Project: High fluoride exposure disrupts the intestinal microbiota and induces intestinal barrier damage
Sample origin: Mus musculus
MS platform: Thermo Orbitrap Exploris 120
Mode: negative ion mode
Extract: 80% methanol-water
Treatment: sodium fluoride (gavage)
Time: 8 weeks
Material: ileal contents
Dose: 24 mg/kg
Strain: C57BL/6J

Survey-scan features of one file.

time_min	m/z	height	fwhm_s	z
2.16	231.1346	9.5e5	7	-
2.16	96.9599	9.2e5	4	-
2.17	217.1190	1.5e6	6	1
2.17	75.0086	1.4e6	3	-
2.22	88.9879	1.3e6	5	-
2.24	219.1063	9.8e5	7	1
2.24	112.9854	5.7e5	14	-
2.24	244.1298	5.7e5	7	1
2.24	146.9383	1.5e6	60	-
2.26	245.1138	1.1e6	6	1
2.27	88.9878	1.3e6	2	-
2.27	259.1294	9.1e5	6	1
2.28	89.0242	3.4e6	9	-
2.29	96.9599	8.1e5	3	-
2.30	288.1559	1.1e6	8	1
2.32	88.9879	1.5e6	5	-
2.34	96.9599	7.8e5	5	-
2.35	75.0086	1.5e6	8	-
2.37	190.9280	3.2e6	61	1
2.42	187.8606	3.1e6	59	-
2.42	189.8577	2.0e6	59	-
2.43	88.9878	1.6e6	5	-
2.43	214.8796	8.3e5	53	-
2.45	207.8364	6.8e5	53	-
2.45	198.9360	7.7e5	64	-
2.46	88.9878	1.5e6	3	-
2.48	382.0994	6.7e5	12	1
2.49	258.1454	5.8e5	9	-
2.51	88.9878	1.6e6	5	-
2.51	201.1241	1.4e6	6	1
2.54	287.0330	7.4e5	6	1
2.55	231.1345	7.2e5	7	-
2.58	96.9599	5.9e5	2	-
2.60	205.8393	6.9e5	53	-
2.60	89.0242	3.5e6	14	-
2.60	88.9878	1.5e6	2	1
2.64	227.1397	1.1e6	7	1
2.64	244.1298	5.1e5	8	1
2.65	89.0242	3.5e6	8	-
2.66	88.9879	1.4e6	3	-
2.67	75.0086	1.5e6	19	-
2.69	301.1511	5.0e5	7	-
2.69	88.9879	1.4e6	2	-
2.69	245.1138	9.6e5	6	1
2.69	380.1552	8.2e5	10	1
2.70	206.0455	1.8e6	8	-
2.70	277.1188	8.8e5	11	-
2.70	316.1507	7.2e5	9	1
2.70	149.0275	1.3e6	19	-
2.72	88.9878	1.4e6	3	-
2.74	199.8046	1.1e6	20	1
2.76	75.0086	1.6e6	4	-
2.76	259.1294	1.8e6	5	1
2.77	197.8076	2.3e6	20	-
2.77	195.8105	1.8e6	20	1
2.78	75.0086	1.6e6	7	-
2.78	88.9879	1.2e6	7	-
2.79	194.0455	5.6e5	7	-
2.81	309.0577	1.1e6	5	1
2.82	344.1818	5.8e5	5	1
2.83	112.9854	5.8e5	33	-
2.83	235.9256	1.4e6	74	-
2.85	184.0612	1.3e6	5	-
2.87	359.0974	5.9e5	4	1
2.88	206.0455	3.0e6	5	-
2.88	245.1138	3.0e6	4	1
2.88	244.1298	2.6e6	3	1
2.88	227.1033	1.1e6	3	1
2.88	447.1865	6.4e5	3	1
2.90	880.3352	6.6e5	3	2
2.90	300.1559	5.3e5	4	1
2.90	316.1508	1.2e6	5	1
2.92	346.1611	6.6e5	3	1
2.93	389.0717	5.7e5	6	1
2.94	799.3091	7.1e5	2	2
2.94	341.0903	6.7e5	3	1
2.96	430.1936	6.0e5	3	1
2.96	358.1975	6.6e5	2	1
2.96	239.9968	2.6e6	7	1
2.97	302.1352	1.3e6	3	1
2.98	279.0842	2.8e6	2	1
2.98	75.0086	1.4e6	1	-
2.98	242.0124	1.0e6	7	-
2.99	117.0555	5.9e5	4	1
2.99	527.2464	5.5e5	2	1
3.00	359.0975	2.3e6	3	1
3.00	227.1398	2.4e6	3	1
3.01	329.1824	7.2e5	2	1
3.01	360.1403	7.1e5	3	1
3.01	330.1665	2.4e6	2	1
3.02	447.1136	2.2e6	3	1
3.02	381.1394	8.1e5	2	1
3.02	543.0265	7.2e5	3	1
3.02	176.0384	1.6e6	3	-
3.02	251.1033	1.2e6	2	1
3.02	388.1717	8.3e5	3	1
3.03	272.1611	5.2e5	2	1
3.04	472.1579	1.7e6	2	1
3.04	359.0612	1.3e6	5	1
3.04	350.1349	1.2e6	2	1
3.04	316.1508	1.0e6	3	1
3.05	278.1142	9.8e5	2	1
3.06	302.1352	1.5e6	3	1
3.06	702.3308	1.2e6	2	1
3.06	640.2363	9.7e5	2	1
3.06	609.2995	5.9e5	3	1
3.06	415.0808	1.3e6	3	1
3.06	360.1768	6.3e5	2	1
3.06	559.2361	5.8e5	2	1
3.06	75.0086	1.5e6	5	-
3.07	332.1245	3.4e6	3	1
3.07	778.3728	2.8e6	3	1
3.07	245.1138	1.4e6	3	1
3.07	322.1402	2.9e6	2	1
3.07	403.1236	5.8e5	2	1
3.07	552.1430	5.1e5	3	1
3.08	637.2464	1.0e6	3	1
3.08	445.1341	1.2e6	2	1
3.08	415.1825	8.9e5	3	1
3.09	349.0120	1.0e6	3	1
3.09	496.2040	6.4e5	3	1
3.09	519.2664	5.6e5	1	1
3.09	219.0870	1.2e6	2	1
3.09	463.1851	8.7e5	2	1
3.09	697.3151	5.4e5	2	1
3.10	87.0086	1.8e6	6	-
3.10	261.0069	1.5e6	5	1
3.10	707.3357	8.2e5	2	1
3.10	330.1663	2.9e6	3	1
3.10	665.1803	2.2e6	2	1
3.10	249.0875	9.7e5	2	1
3.11	611.2614	2.0e6	1	1
3.11	429.1533	1.6e6	2	1
3.11	239.0588	1.3e6	2	1
3.11	507.0964	1.1e6	3	1
3.11	271.0695	1.0e6	3	1
3.11	204.0796	6.5e5	2	-
3.11	351.1291	6.2e5	2	-
3.11	495.2565	6.0e5	2	1
3.11	293.1500	1.6e6	2	1
3.11	161.0816	6.4e5	3	-
3.12	227.1397	2.9e6	4	1
3.12	431.1771	9.8e5	2	1
3.12	691.3407	9.4e5	3	1
3.12	284.1610	6.3e5	3	1
3.12	433.1390	5.9e5	2	1
3.13	313.0922	2.5e6	2	1
3.13	230.9965	1.5e6	4	1
3.13	402.1218	9.8e5	2	-
3.13	491.1887	6.9e5	2	1
3.13	767.4297	6.4e5	2	1
3.13	332.0439	5.2e5	4	1
3.13	235.1084	2.9e6	2	1
3.13	288.1559	2.1e6	2	1
3.13	158.0819	1.7e6	3	1
3.13	324.0224	1.1e6	2	1
3.13	246.9913	9.0e5	4	-
3.13	321.0643	7.4e5	4	-
3.13	342.1298	9.9e5	2	-
3.13	265.1189	9.5e5	2	1
3.13	438.1002	7.3e5	2	1
3.14	284.1247	7.8e5	5	1
3.14	389.0716	2.4e6	3	1
3.14	188.9860	1.2e6	8	-
3.14	343.9622	6.9e5	2	1
3.15	368.0979	3.0e6	2	1
3.15	345.0753	8.7e5	2	1
3.15	319.0963	1.5e6	3	1
3.15	260.1037	1.2e6	2	1
3.15	718.3617	7.6e5	2	1
3.15	376.1175	6.0e5	2	1
3.16	291.0981	1.9e6	2	1
3.16	361.1428	3.6e6	2	1
3.16	645.3090	1.0e6	2	1
3.16	322.0708	6.8e5	2	-
3.17	274.0386	1.9e6	3	1
3.17	87.0086	1.7e6	5	-
3.17	346.1611	1.3e6	2	1
3.17	328.1508	4.1e6	2	1
3.17	241.1190	1.4e6	2	1
3.17	128.0351	1.2e6	3	1
3.17	364.1271	1.2e6	2	1
3.17	322.1250	8.1e5	2	-
3.17	281.1115	8.1e5	2	-
3.17	588.2876	8.0e5	1	1
3.17	359.0532	7.6e5	2	1
3.17	391.1462	6.0e5	2	1
3.17	295.1060	5.7e5	2	-
3.18	342.1661	1.6e6	2	1
3.18	293.1138	1.0e6	2	1
3.18	224.0561	1.7e6	2	-
3.18	455.1760	7.1e5	2	1
3.19	539.2346	9.0e5	2	1
3.19	337.1499	6.2e5	2	-
3.19	302.0334	6.1e5	4	-
3.19	378.1662	2.0e6	2	1
3.19	261.0876	1.5e6	2	1
3.19	854.4614	1.2e6	2	1
3.19	190.9281	7.7e5	23	-
3.19	395.1312	6.6e5	2	1
